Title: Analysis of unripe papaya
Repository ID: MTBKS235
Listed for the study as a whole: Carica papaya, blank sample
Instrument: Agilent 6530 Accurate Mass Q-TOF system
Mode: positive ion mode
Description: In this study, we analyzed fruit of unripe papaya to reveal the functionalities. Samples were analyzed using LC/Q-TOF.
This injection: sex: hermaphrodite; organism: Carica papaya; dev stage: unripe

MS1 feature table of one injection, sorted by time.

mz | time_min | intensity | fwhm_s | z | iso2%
158.968 | 27.55 | 2.4e3 | 19 | - | -
252.124 | 27.57 | 1.4e3 | 5 | - | -
182.979 | 27.59 | 1.6e3 | 2 | - | -
59.059 | 27.60 | 1.5e3 | 3 | - | -
322.222 | 27.61 | 2.3e3 | 6 | - | -
182.972 | 27.62 | 1.3e3 | 3 | - | -
158.079 | 27.64 | 1.3e3 | 3 | - | -
228.195 | 27.66 | 1.4e3 | 17 | - | -
256.226 | 27.67 | 1.4e3 | 8 | - | -
182.976 | 27.68 | 1.6e3 | 5 | - | -
59.059 | 27.68 | 1.2e3 | 2 | - | -
158.081 | 27.70 | 1.4e3 | 26 | - | -
182.976 | 27.71 | 1.4e3 | 3 | - | -
694.140 | 27.72 | 1.3e3 | 10 | - | -
59.059 | 27.75 | 1.2e3 | 4 | - | -
107.071 | 27.75 | 1.4e3 | 6 | - | -
239.130 | 27.76 | 2.0e3 | 1 | - | -
694.141 | 27.76 | 1.2e3 | 4 | - | -
347.171 | 27.76 | 1.2e3 | 3 | - | -
228.195 | 27.77 | 1.7e3 | 39 | - | -
239.127 | 27.78 | 2.5e3 | 3 | - | -
297.079 | 27.79 | 1.2e3 | 6 | - | -
182.977 | 27.79 | 1.3e3 | 2 | - | -
163.129 | 27.82 | 1.8e3 | 4 | - | -
158.968 | 27.83 | 2.2e3 | 9 | - | -
59.054 | 27.85 | 1.2e3 | 2 | - | -
434.242 | 27.86 | 1.3e3 | 4 | - | -
228.197 | 27.86 | 1.1e3 | 2 | - | -
281.138 | 27.87 | 1.2e3 | 6 | - | -
119.086 | 27.87 | 2.5e3 | 5 | - | -
461.271 | 27.87 | 1.6e3 | 4 | - | -
453.166 | 27.88 | 2.0e3 | 5 | - | -
72.937 | 27.88 | 1.3e3 | 6 | - | -
437.192 | 27.88 | 3.0e3 | 5 | - | -
446.253 | 27.88 | 2.6e3 | 6 | 1 | -
182.976 | 27.88 | 1.4e3 | 10 | - | -
408.307 | 27.88 | 1.2e3 | 10 | - | -
121.139 | 27.92 | 2.9e3 | 20 | - | -
924.015 | 27.92 | 2.1e3 | 20 | - | -
274.271 | 27.92 | 1.2e3 | 2 | - | -
158.971 | 27.95 | 2.5e3 | 1 | - | -
217.143 | 27.95 | 1.2e3 | 3 | - | -
239.128 | 27.97 | 2.6e3 | 14 | - | -
182.975 | 28.01 | 1.2e3 | 1 | - | -
274.274 | 28.03 | 1.5e3 | 8 | - | -
694.139 | 28.03 | 1.5e3 | 13 | - | -
239.131 | 28.03 | 2.6e3 | 2 | - | -
140.959 | 28.03 | 1.2e3 | 6 | - | -
130.158 | 28.04 | 1.2e3 | 11 | - | -
158.967 | 28.05 | 2.2e3 | 7 | - | -
59.056 | 28.05 | 1.4e3 | 8 | - | -
239.140 | 28.10 | 2.4e3 | 2 | - | -
69.070 | 28.10 | 1.9e3 | 6 | - | -
184.005 | 28.12 | 1.4e3 | 5 | - | -
130.130 | 28.12 | 1.2e3 | 2 | - | -
131.928 | 28.17 | 1.4e3 | 3 | - | -
59.058 | 28.19 | 1.6e3 | 28 | - | -
182.974 | 28.20 | 1.3e3 | 8 | - | -
520.338 | 28.20 | 1.9e3 | 4 | - | -
158.081 | 28.24 | 1.4e3 | 13 | - | -
244.225 | 28.25 | 2.1e3 | 6 | - | -
103.955 | 28.28 | 1.1e3 | 9 | - | -
239.129 | 28.32 | 2.7e3 | 17 | - | -
59.054 | 28.32 | 1.3e3 | 5 | - | -
131.930 | 28.36 | 1.3e3 | 40 | - | -
274.272 | 28.38 | 1.3e3 | 19 | - | -
924.015 | 28.38 | 2.0e3 | 20 | - | -
182.974 | 28.38 | 1.3e3 | 5 | - | -
694.140 | 28.40 | 1.3e3 | 20 | - | -
228.196 | 28.41 | 1.4e3 | 4 | - | -
185.092 | 28.43 | 1.1e3 | 2 | - | -
163.131 | 28.44 | 1.8e3 | 41 | - | -
185.098 | 28.45 | 1.2e3 | 4 | - | -
182.974 | 28.46 | 1.2e3 | 3 | - | -
228.193 | 28.47 | 1.4e3 | 3 | - | -
182.970 | 28.52 | 1.4e3 | 2 | - | -
158.080 | 28.53 | 1.2e3 | 18 | - | -
228.193 | 28.54 | 1.4e3 | 2 | - | -
182.975 | 28.55 | 1.5e3 | 2 | - | -
748.036 | 28.55 | 1.1e3 | 6 | - | -
182.970 | 28.58 | 1.3e3 | 1 | - | -
532.347 | 28.61 | 1.6e3 | 4 | - | -
924.014 | 28.62 | 1.9e3 | 20 | - | -
182.974 | 28.62 | 1.6e3 | 6 | - | -
353.269 | 28.62 | 1.5e3 | 5 | - | -
163.131 | 28.65 | 1.8e3 | 18 | - | -
228.198 | 28.66 | 1.4e3 | 6 | - | -
185.099 | 28.66 | 1.1e3 | 2 | - | -
158.153 | 28.67 | 1.2e3 | 4 | - | -
158.968 | 28.68 | 2.3e3 | 70 | - | -
227.168 | 28.69 | 1.3e3 | 3 | - | -
129.127 | 28.71 | 1.9e3 | 6 | - | -
274.273 | 28.72 | 1.2e3 | 10 | - | -
112.120 | 28.74 | 2.3e3 | 6 | - | -
694.140 | 28.74 | 1.2e3 | 18 | - | -
230.247 | 28.74 | 1.2e3 | 11 | - | -
158.970 | 28.75 | 1.6e3 | 3 | - | -
182.975 | 28.79 | 1.4e3 | 6 | - | -
185.095 | 28.79 | 1.2e3 | 4 | - | -
258.278 | 28.80 | 1.5e3 | 6 | - | -
